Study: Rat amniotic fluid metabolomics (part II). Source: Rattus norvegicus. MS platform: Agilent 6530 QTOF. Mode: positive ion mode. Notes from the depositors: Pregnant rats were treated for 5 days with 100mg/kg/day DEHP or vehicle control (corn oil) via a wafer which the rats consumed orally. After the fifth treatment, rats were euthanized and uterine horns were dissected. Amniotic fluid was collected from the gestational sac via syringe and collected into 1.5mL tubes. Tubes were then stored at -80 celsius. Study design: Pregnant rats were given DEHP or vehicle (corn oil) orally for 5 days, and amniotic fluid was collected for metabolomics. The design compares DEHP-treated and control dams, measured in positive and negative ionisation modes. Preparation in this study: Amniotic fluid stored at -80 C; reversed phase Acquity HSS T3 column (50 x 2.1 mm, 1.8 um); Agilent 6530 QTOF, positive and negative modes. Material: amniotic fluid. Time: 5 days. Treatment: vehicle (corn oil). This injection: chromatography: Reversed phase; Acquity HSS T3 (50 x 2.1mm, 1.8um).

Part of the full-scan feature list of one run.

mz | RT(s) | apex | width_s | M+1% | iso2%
347.149 | 91 | 3.9e3 | 11 | - | -
112.051 | 91 | 3.9e3 | 9 | - | -
469.183 | 91 | 2.0e3 | 11 | - | -
448.210 | 92 | 4.2e3 | 10 | - | -
329.143 | 92 | 2.4e3 | 8 | - | -
399.112 | 92 | 7.8e3 | 13 | - | -
88.103 | 92 | 4.0e3 | 14 | - | -
549.345 | 92 | 2.3e3 | 10 | - | -
216.055 | 93 | 8.7e3 | 13 | 13 | -
433.241 | 93 | 8.4e3 | 10 | - | -
418.250 | 93 | 2.4e3 | 10 | - | -
156.079 | 93 | 2.0e3 | 9 | - | -
470.190 | 93 | 2.5e3 | 10 | - | -
366.691 | 93 | 2.1e3 | 10 | 52 | -
292.074 | 93 | 2.0e3 | 16 | - | -
440.232 | 93 | 2.0e3 | 10 | - | -
228.085 | 94 | 4.6e3 | 4 | - | -
431.211 | 94 | 3.9e3 | 7 | - | -
146.081 | 94 | 9.8e3 | 7 | - | -
176.116 | 94 | 1.9e3 | 8 | - | -
291.070 | 95 | 1.2e4 | 17 | - | -
251.065 | 95 | 6.1e3 | 13 | - | -
405.190 | 95 | 4.0e3 | 15 | 24 | -
247.050 | 95 | 2.5e3 | 4 | - | -
143.000 | 95 | 2.0e3 | 3 | - | -
130.080 | 96 | 2.7e3 | 7 | - | -
277.175 | 96 | 2.1e3 | 7 | - | -
127.039 | 96 | 2.0e3 | 4 | - | -
136.043 | 97 | 4.8e3 | 6 | - | -
128.071 | 98 | 4.4e3 | 12 | - | -
129.066 | 98 | 2.4e3 | 3 | - | -
211.056 | 98 | 2.3e3 | 4 | - | -
140.069 | 98 | 2.7e3 | 10 | - | -
85.015 | 99 | 3.8e3 | 7 | - | -
215.138 | 99 | 2.0e3 | 4 | - | -
105.529 | 99 | 1.1e4 | 5 | 6 | 6
215.028 | 99 | 8.9e3 | 6 | - | -
150.052 | 99 | 7.9e3 | 3 | - | -
169.022 | 99 | 2.6e3 | 2 | - | -
299.091 | 99 | 2.4e3 | 4 | - | -
